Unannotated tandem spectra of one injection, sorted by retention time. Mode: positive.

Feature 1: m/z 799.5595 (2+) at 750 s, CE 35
133.086 100
173.454 27
173.463 62
177.112 49
221.139 26
243.152 11
265.166 10
313.311 18
357.336 13
397.244 10
799.561 14
916.565 10
1092.660 10
1228.864 10

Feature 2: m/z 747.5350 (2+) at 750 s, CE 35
133.086 100
173.453 11
173.462 56
177.112 35
199.125 10
221.139 22
243.152 7
273.238 6
341.342 11
588.607 6
644.457 6
747.539 14
961.596 7
1256.890 7

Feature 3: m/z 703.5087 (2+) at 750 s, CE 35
131.070 12
133.086 100
173.458 63
175.097 10
177.112 42
199.125 8
221.139 34
265.165 8
309.192 9
341.342 13
353.218 9
385.368 8
568.853 9
1168.853 9

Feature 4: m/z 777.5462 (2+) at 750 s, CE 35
133.086 100
173.457 86
173.467 11
177.112 32
199.126 10
221.139 15
243.151 7
265.165 14
309.191 10
313.310 11
353.217 11
357.338 8
777.555 22
1228.871 7

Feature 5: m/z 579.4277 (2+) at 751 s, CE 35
117.091 18
133.086 100
173.455 24
173.464 25
177.112 57
199.125 15
221.139 31
309.191 9
313.311 17
357.338 11
635.385 8
652.408 11
723.434 9
920.689 10

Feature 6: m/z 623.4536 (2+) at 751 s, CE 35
117.091 14
133.086 100
173.453 11
173.462 60
177.112 52
199.125 15
221.138 33
309.190 12
313.310 15
353.218 12
740.466 9
767.468 11
964.718 9
1008.743 10

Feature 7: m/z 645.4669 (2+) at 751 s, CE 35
117.091 10
133.086 100
173.456 56
173.466 22
177.112 44
221.138 23
265.165 8
283.175 9
309.191 9
313.310 13
460.284 14
637.455 9
872.542 8
1053.777 8

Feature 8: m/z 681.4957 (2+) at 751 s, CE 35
133.086 47
171.385 6
173.459 100
177.112 24
199.125 7
221.138 13
270.726 6
341.342 16
365.372 6
367.712 6
378.639 6
496.269 8
958.267 7
1351.529 7

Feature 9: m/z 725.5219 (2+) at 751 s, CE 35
133.086 100
147.355 31
147.366 16
173.459 75
177.112 57
199.125 21
221.139 28
309.192 18
341.343 14
385.370 14
386.371 14
914.315 14
1023.706 14
1300.923 14

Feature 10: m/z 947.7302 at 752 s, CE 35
575.505 2
577.522 3
597.486 3
599.500 2
879.742 100

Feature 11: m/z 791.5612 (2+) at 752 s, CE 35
133.086 79
173.460 100
177.112 48
221.138 29
309.191 16
341.342 20
353.219 11
385.370 16
783.542 10
791.566 20
1005.631 9
1048.648 11
1168.849 14
1257.898 11

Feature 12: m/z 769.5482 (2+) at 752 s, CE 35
133.086 100
173.457 70
173.467 12
175.097 11
177.112 46
221.139 21
265.165 10
341.342 16
353.217 9
385.369 12
761.531 8
769.548 13
963.770 7
1048.648 7

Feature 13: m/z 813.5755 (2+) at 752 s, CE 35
173.456 100
173.466 45
177.112 98
199.125 22
221.139 47
243.151 27
341.343 33
385.368 19
397.244 22
805.558 24
813.572 33
895.949 15
916.570 15
1048.643 16

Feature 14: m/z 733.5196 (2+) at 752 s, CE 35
131.070 10
133.086 100
147.344 9
147.354 18
147.365 9
173.457 33
173.466 9
177.112 46
199.126 8
221.138 21
313.311 14
357.336 9
1184.848 9
1185.849 11

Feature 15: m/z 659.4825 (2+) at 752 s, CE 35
117.091 16
133.086 100
147.341 10
147.351 11
147.361 18
173.461 40
177.112 52
199.125 16
221.139 24
229.652 10
341.342 17
650.970 10
651.462 10
784.492 10

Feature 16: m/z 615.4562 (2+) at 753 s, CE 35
117.091 14
133.086 100
173.453 19
173.463 50
177.112 46
199.125 12
221.139 34
341.342 12
598.464 15
606.940 9
607.445 10
767.460 9
784.492 9
828.522 10

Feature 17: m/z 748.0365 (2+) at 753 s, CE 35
133.086 100
173.457 39
177.112 57
199.126 10
221.139 29
265.165 12
341.343 17
353.218 9
385.369 11
739.022 9
748.036 23
916.571 9
1080.794 10
1169.849 9

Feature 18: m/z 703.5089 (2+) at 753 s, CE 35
131.070 10
133.086 100
173.454 11
173.463 29
175.097 10
177.112 44
199.125 13
221.139 34
341.342 17
353.218 10
385.369 14
686.515 11
916.572 11
1169.854 11

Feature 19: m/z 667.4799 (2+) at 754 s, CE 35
133.086 100
147.360 12
173.462 21
177.112 41
199.125 12
221.139 23
243.152 10
265.165 8
309.191 11
313.310 17
357.338 11
667.477 9
855.513 8
1052.773 8

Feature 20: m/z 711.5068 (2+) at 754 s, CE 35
133.086 100
147.344 10
147.354 16
147.364 13
173.455 15
173.464 22
177.112 54
199.126 14
221.139 20
243.152 10
313.312 11
357.337 16
1052.773 10
1184.846 12

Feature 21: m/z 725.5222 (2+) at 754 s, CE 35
131.070 7
133.086 100
173.454 34
173.464 52
177.112 41
199.126 11
221.139 19
341.342 13
385.367 10
745.110 7
872.537 14
1004.615 7
1005.624 7
1049.654 8

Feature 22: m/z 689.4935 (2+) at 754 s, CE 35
133.086 100
173.454 37
173.463 71
177.112 46
199.126 11
221.138 29
353.218 11
357.337 11
376.187 9
397.244 9
680.981 11
916.566 9
1096.798 9
1184.844 9

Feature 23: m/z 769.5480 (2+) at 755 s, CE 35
133.086 100
173.454 33
173.464 41
177.112 48
199.125 18
221.139 35
265.165 11
309.191 16
341.342 15
353.217 12
385.369 21
769.548 21
1004.624 11
1168.856 10

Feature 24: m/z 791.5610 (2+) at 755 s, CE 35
133.086 100
134.089 8
173.454 26
173.464 35
177.112 45
199.125 14
221.139 23
341.343 13
385.369 9
397.245 9
791.566 20
1256.883 10
1300.920 9
1344.956 9

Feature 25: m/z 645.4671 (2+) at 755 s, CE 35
117.091 15
133.086 100
173.459 35
177.112 45
199.126 17
221.139 24
309.190 7
313.310 11
357.338 9
460.285 7
740.466 7
828.518 8
872.541 8
1009.742 7

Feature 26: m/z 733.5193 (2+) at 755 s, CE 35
133.086 100
134.090 9
173.461 55
177.112 42
199.126 12
221.139 22
243.151 12
265.165 8
313.310 12
353.219 8
357.338 11
1092.686 8
1141.825 10
1184.846 9

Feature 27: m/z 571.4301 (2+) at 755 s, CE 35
117.091 11
133.086 100
147.358 15
173.455 19
173.465 14
177.112 39
199.125 19
221.139 26
243.152 10
265.165 11
341.341 11
635.384 12
784.491 10
948.723 11

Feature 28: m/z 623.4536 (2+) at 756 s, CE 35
117.091 13
131.070 8
133.086 100
147.351 11
147.361 17
173.454 12
173.463 26
175.097 8
177.112 47
199.125 13
221.139 21
313.310 15
357.336 9
1052.771 8

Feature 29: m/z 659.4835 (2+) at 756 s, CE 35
117.091 15
133.086 100
173.462 53
177.112 55
199.125 11
221.139 36
265.165 9
283.176 9
341.342 19
353.218 11
385.369 10
679.415 9
872.539 9
1080.801 10

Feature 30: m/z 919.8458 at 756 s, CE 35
95.085 49
97.101 66
134.872 71
164.828 80
257.124 91
349.755 88
389.900 84
678.117 99
793.659 100

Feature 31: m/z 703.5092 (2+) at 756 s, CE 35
133.086 100
173.461 81
177.112 49
199.125 14
221.139 25
221.640 9
327.203 10
353.219 9
385.370 9
703.515 16
767.463 8
960.597 9
1168.854 9
1169.852 10

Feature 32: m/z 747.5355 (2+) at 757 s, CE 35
133.086 100
173.459 99
175.096 9
177.112 52
199.126 11
221.139 29
309.192 12
341.343 11
385.368 14
739.523 12
747.540 17
916.576 12
960.598 13
1005.631 10

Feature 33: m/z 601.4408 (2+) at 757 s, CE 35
117.091 14
131.070 9
133.086 100
147.357 17
173.458 38
177.112 55
199.126 12
221.139 16
265.166 9
283.176 10
309.191 12
723.435 13
740.466 13
828.517 9

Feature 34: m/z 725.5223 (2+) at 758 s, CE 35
133.086 100
173.453 12
173.462 56
177.112 38
199.126 10
221.139 26
309.191 9
341.342 16
353.218 9
717.512 9
725.520 13
916.572 9
960.594 9
1168.857 8

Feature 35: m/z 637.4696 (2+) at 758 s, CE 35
117.091 14
133.086 100
134.090 12
173.454 27
173.463 57
177.112 38
199.126 14
221.139 24
257.396 8
341.342 11
373.145 8
628.954 10
1037.778 12
1238.927 8

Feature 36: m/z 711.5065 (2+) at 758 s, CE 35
133.086 100
173.453 10
173.462 53
177.112 38
221.139 22
309.191 10
313.310 13
357.336 13
711.505 11
811.486 8
1093.673 8
1141.820 7
1184.833 8
1239.461 7

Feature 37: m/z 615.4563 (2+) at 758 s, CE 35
117.091 18
131.070 12
133.086 100
147.353 27
147.363 20
173.456 37
173.465 24
177.112 58
199.126 13
221.138 21
265.165 14
341.342 17
397.243 16
1037.783 13

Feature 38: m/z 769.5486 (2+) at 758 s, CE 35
133.086 100
173.461 68
175.097 9
177.112 46
199.125 15
221.139 20
309.191 9
341.342 21
385.369 13
761.032 10
761.535 13
769.546 17
1004.624 10
1213.880 9

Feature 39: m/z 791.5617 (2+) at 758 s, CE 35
133.086 100
173.455 28
173.465 17
177.112 56
199.125 9
221.139 22
265.165 8
341.342 12
353.218 9
385.369 8
783.547 11
791.565 19
1168.856 9
1213.886 9

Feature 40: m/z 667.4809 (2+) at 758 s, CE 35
133.086 100
155.099 9
173.453 14
173.463 46
177.112 59
199.126 11
221.139 22
243.152 11
313.311 18
353.217 10
357.337 13
658.967 11
784.490 9
1052.758 8

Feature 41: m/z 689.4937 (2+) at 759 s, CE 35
133.086 100
147.353 17
147.362 12
147.373 8
173.454 14
173.463 31
177.112 48
221.139 27
265.165 9
313.310 17
357.339 8
455.880 8
872.544 12
1096.789 11

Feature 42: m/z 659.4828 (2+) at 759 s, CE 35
117.091 14
133.086 100
173.455 45
173.465 31
177.112 46
199.126 20
221.139 34
243.152 12
341.343 22
353.219 11
784.492 10
828.514 11
916.572 11
1036.771 13

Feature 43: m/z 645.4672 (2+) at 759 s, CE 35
117.091 12
131.070 9
133.086 100
173.456 64
173.466 21
177.112 50
199.126 13
221.139 24
309.191 10
313.311 9
353.218 11
357.338 11
916.568 12
1096.789 9

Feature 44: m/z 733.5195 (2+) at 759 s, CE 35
131.070 11
133.086 100
161.117 10
173.455 41
173.464 44
177.112 62
199.125 25
221.139 33
313.311 17
357.338 17
725.006 11
1097.793 10
1140.814 11
1273.897 10

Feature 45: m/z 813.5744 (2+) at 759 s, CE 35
147.341 33
147.351 49
147.361 52
147.372 33
173.456 100
173.465 30
177.112 80
221.138 52
265.164 37
341.342 37
805.561 34
813.569 52
940.773 26
960.593 31

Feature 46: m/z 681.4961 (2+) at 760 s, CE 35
133.086 100
173.457 83
173.466 15
177.112 37
199.126 16
221.139 14
265.165 17
385.370 11
649.521 11
664.457 14
673.486 11
681.490 11
960.601 11
1080.800 14

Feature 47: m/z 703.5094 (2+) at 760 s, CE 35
133.086 100
147.345 12
147.355 31
147.365 18
147.375 10
173.462 58
177.113 41
221.138 27
265.165 14
385.368 11
735.792 11
782.262 10
831.102 10
1169.849 12

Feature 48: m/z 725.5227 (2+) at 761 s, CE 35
133.086 100
173.454 31
173.463 59
177.112 50
199.125 11
221.138 29
265.165 9
341.343 17
353.217 12
725.519 14
729.680 9
855.520 9
1004.622 9
1169.859 10

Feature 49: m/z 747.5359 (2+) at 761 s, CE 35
133.086 100
134.089 11
173.459 74
175.097 12
177.112 63
199.126 18
221.139 23
341.343 12
353.217 13
385.368 13
739.520 13
747.542 23
960.598 12
1300.931 16

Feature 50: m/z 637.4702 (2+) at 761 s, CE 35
117.091 14
133.086 100
173.460 97
177.112 37
221.139 25
243.152 10
341.343 13
371.230 9
436.581 8
628.957 10
723.444 8
872.541 9
917.571 13
992.746 14

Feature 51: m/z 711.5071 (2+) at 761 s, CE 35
133.086 100
147.336 8
147.344 9
147.355 23
147.365 14
173.456 30
173.465 17
177.112 47
221.139 24
313.311 17
357.337 13
711.505 10
1096.794 10
1140.827 9

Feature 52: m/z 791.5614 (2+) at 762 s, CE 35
133.086 100
173.459 91
177.112 51
199.125 11
221.139 14
341.342 14
353.219 12
365.738 7
385.368 18
397.245 13
783.549 9
791.564 10
1048.655 11
1300.943 10

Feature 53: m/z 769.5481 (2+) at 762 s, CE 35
133.086 100
147.355 19
173.455 21
173.465 15
177.112 45
221.139 22
243.152 12
251.665 11
309.192 11
341.342 19
385.369 14
761.536 14
769.549 18
1300.935 13

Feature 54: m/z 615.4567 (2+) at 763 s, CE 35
117.091 10
133.086 100
173.456 45
173.465 18
177.112 60
199.125 14
221.139 27
243.151 14
341.342 15
353.218 9
416.259 10
723.435 11
740.467 10
872.544 9

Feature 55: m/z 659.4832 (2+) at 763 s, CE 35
133.086 100
173.455 51
173.465 37
177.112 58
199.126 18
221.139 23
265.166 9
309.192 11
341.344 9
353.219 12
811.489 9
1037.783 10
1080.801 9
1081.802 10

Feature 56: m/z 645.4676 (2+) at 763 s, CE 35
117.091 19
133.086 100
173.461 97
177.112 48
178.115 7
199.125 10
221.139 26
251.665 9
313.310 9
353.218 10
357.338 12
368.736 7
553.857 7
1008.732 8

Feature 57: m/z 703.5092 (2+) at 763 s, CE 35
133.086 100
173.454 28
173.464 39
177.112 65
199.126 12
207.639 8
221.139 33
265.164 8
341.342 19
385.369 11
703.507 9
1168.857 10
1169.848 9
1213.882 9

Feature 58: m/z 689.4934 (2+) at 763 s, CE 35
131.070 9
133.086 100
134.090 10
173.456 52
173.466 16
177.112 57
199.126 10
221.139 26
243.152 9
265.166 12
309.192 10
313.311 19
1096.776 11
1097.795 12

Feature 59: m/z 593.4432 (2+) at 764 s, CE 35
117.091 14
133.086 100
173.461 51
177.112 41
199.125 11
221.139 20
229.652 7
243.152 9
341.343 9
458.790 7
635.388 13
872.542 7
905.698 8
993.753 7

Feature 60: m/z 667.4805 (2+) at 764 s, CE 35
133.086 100
147.340 9
147.349 12
147.360 20
173.456 34
173.465 15
175.097 10
177.112 46
199.125 11
221.139 21
313.310 12
353.219 9
357.337 15
872.549 12

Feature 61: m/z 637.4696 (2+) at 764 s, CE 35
117.091 16
133.086 100
173.454 22
173.464 28
177.112 58
199.126 10
221.139 39
309.191 13
341.342 12
385.369 10
740.466 10
784.490 9
992.749 11
1081.804 15

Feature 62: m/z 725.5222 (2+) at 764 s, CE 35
133.086 100
173.462 43
175.097 10
177.112 47
221.139 25
229.652 8
243.151 9
265.164 10
309.191 11
341.343 9
385.369 10
872.544 8
1168.849 11
1213.878 8

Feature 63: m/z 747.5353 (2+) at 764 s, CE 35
131.070 8
133.086 100
173.453 16
173.463 49
177.112 52
221.139 21
309.191 8
341.343 13
385.369 11
739.523 10
747.539 9
828.517 8
1168.845 8
1169.852 10

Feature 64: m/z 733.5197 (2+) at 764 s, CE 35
131.070 8
133.086 100
173.458 51
175.097 7
177.112 60
199.126 11
221.139 21
309.191 10
313.311 24
353.218 9
357.338 11
397.245 8
1049.646 7
1185.852 10

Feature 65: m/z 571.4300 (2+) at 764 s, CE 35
117.091 15
133.086 100
147.352 14
147.361 18
173.455 21
173.465 17
177.112 62
199.126 19
221.139 24
265.165 10
341.343 10
428.262 10
428.765 18
562.914 9

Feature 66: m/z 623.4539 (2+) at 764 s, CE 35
117.091 14
133.086 86
173.457 100
173.466 20
177.112 44
221.139 27
283.175 12
309.192 15
313.311 15
640.229 9
767.473 9
876.666 11
1052.765 9
1053.764 11

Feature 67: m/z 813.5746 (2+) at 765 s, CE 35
161.117 12
173.461 82
175.097 12
177.112 100
199.126 28
221.139 42
265.164 21
341.342 27
353.218 25
385.370 24
805.563 16
813.575 24
1345.950 13
1389.977 13

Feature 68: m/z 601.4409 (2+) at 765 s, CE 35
117.091 11
133.086 100
173.455 30
173.464 35
177.112 62
199.126 11
221.139 23
243.152 14
283.175 11
313.310 17
357.337 13
740.460 12
920.691 15
964.714 12

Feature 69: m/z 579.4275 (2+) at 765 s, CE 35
117.091 10
133.086 100
147.351 19
147.362 19
173.461 43
177.112 64
199.126 10
221.139 31
265.164 10
313.310 18
635.387 10
696.437 10
828.518 12
1008.747 11

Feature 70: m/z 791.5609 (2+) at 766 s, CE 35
133.086 100
173.453 22
173.462 74
177.112 46
199.125 10
221.138 27
265.165 10
309.192 10
341.342 16
441.271 9
783.541 11
791.570 22
1256.903 13
1300.936 10

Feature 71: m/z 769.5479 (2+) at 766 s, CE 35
131.070 8
133.086 100
173.458 73
175.097 9
177.112 48
199.126 18
221.139 29
309.190 10
341.342 13
385.367 11
397.243 7
634.894 8
769.550 14
1256.903 8

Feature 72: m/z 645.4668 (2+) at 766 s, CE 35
117.091 13
133.086 100
155.099 9
173.454 15
173.463 32
177.112 48
199.126 13
221.139 37
265.165 11
283.176 12
309.191 10
313.311 13
357.338 12
964.716 11

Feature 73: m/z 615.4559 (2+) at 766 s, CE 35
117.091 13
124.081 9
133.086 100
134.089 10
173.454 23
173.464 29
177.112 47
199.126 14
221.138 26
341.342 12
385.369 12
679.411 9
723.439 12
992.748 10

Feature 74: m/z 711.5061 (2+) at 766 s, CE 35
131.071 12
133.086 100
173.457 56
177.112 45
221.139 41
265.165 12
283.176 12
309.191 13
313.311 25
357.338 14
703.493 11
711.505 20
916.566 17
1008.744 12

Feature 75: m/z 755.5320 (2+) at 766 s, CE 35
133.086 100
134.090 8
173.461 72
177.112 51
199.126 13
221.139 21
309.191 7
313.311 23
353.218 10
357.338 10
747.521 11
755.529 17
1185.853 8
1317.923 7

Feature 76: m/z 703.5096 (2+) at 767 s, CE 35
131.070 8
133.086 100
173.460 47
177.112 43
199.125 16
221.139 35
341.342 20
353.219 9
385.369 9
828.519 9
916.571 12
960.594 11
1125.830 8
1257.906 9

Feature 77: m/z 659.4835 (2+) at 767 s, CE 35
117.091 15
133.086 100
173.462 53
177.112 51
199.125 13
221.139 27
341.343 8
397.244 9
642.490 8
651.468 8
784.489 9
828.516 10
960.595 8
1036.767 9

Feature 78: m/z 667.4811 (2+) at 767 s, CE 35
131.070 10
133.086 100
173.455 42
173.465 30
177.112 46
199.126 11
221.139 32
309.190 12
313.311 21
353.217 13
357.337 13
828.514 13
899.547 10
1008.741 10

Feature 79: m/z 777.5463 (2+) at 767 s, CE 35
131.070 9
133.086 100
147.360 11
173.454 9
173.463 18
177.112 44
199.126 10
221.139 19
265.165 9
309.191 8
313.311 14
357.338 9
769.531 14
1228.871 9

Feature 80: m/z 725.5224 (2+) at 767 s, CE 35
133.086 100
173.454 38
173.464 47
177.112 64
221.139 23
265.164 9
341.343 20
353.218 12
397.243 10
712.331 9
717.516 12
916.579 15
1262.234 9
1301.922 10

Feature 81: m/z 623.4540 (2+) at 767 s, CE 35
117.091 17
133.086 100
173.461 76
177.112 32
199.126 23
221.139 26
313.310 13
723.443 9
740.466 10
784.491 9
829.756 10
920.688 10
1008.739 9
1053.764 11

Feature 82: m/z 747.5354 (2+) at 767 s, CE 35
131.070 11
133.086 100
173.457 64
173.466 12
177.112 45
199.126 16
221.139 19
265.165 11
341.343 18
353.219 11
385.370 13
960.595 12
1136.700 10
1423.329 9

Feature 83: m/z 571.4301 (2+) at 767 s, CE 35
117.091 13
133.086 100
147.350 10
147.359 22
147.369 11
147.379 11
173.462 42
177.112 50
199.125 22
221.139 21
265.164 13
283.174 10
385.368 11
428.263 16

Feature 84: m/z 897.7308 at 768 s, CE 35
98.871 4
189.998 6
257.129 7
426.990 8
453.329 8
591.178 8
602.892 10
779.055 9
897.741 100

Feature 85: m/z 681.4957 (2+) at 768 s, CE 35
133.086 100
173.459 58
177.112 56
199.126 11
221.139 27
341.342 17
353.218 9
385.369 10
552.334 9
664.460 10
672.980 10
828.517 12
960.592 9
1124.827 8

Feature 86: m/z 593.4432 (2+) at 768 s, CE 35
117.091 16
133.086 100
147.352 16
147.362 19
173.458 48
177.112 46
199.125 18
221.139 26
243.151 13
283.175 15
341.342 15
385.369 13
397.245 11
784.489 10

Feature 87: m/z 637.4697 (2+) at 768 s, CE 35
117.091 16
131.070 10
133.086 100
173.462 53
175.097 8
177.112 45
199.126 14
221.139 26
327.202 8
341.342 15
385.368 7
812.498 7
1036.765 13
1080.807 8

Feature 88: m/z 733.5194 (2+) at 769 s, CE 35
133.086 100
147.354 10
147.364 10
173.454 15
173.464 18
177.112 50
199.125 9
221.139 21
313.310 18
353.219 10
357.338 12
1140.823 9
1229.875 9
1273.915 9

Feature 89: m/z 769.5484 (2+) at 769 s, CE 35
131.070 9
133.086 100
173.456 77
173.466 31
177.112 44
199.125 12
221.138 24
341.342 10
353.217 10
385.369 11
761.031 13
1048.646 12
1124.825 9
1291.325 10

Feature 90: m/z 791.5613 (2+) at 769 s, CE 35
133.086 100
173.455 64
173.464 70
177.112 55
221.139 19
309.192 11
341.342 17
385.368 21
413.907 11
783.545 12
791.563 37
916.575 15
1092.670 18
1383.369 11

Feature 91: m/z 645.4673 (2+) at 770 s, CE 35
117.091 11
133.086 100
173.455 62
173.465 60
177.112 55
199.126 14
221.139 19
265.165 13
309.192 10
313.311 11
357.337 13
363.189 10
1008.732 11
1009.735 12

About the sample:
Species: Homo sapiens
Mass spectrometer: Obitrap ID-X Tribrid
Run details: material: tibial bone; time: 2-10 days (fresh, pre-placement); clinical group: deceased body donor; method: reversed-phase C18, positive ESI, lipidomics; decomposition stage: Fresh
Data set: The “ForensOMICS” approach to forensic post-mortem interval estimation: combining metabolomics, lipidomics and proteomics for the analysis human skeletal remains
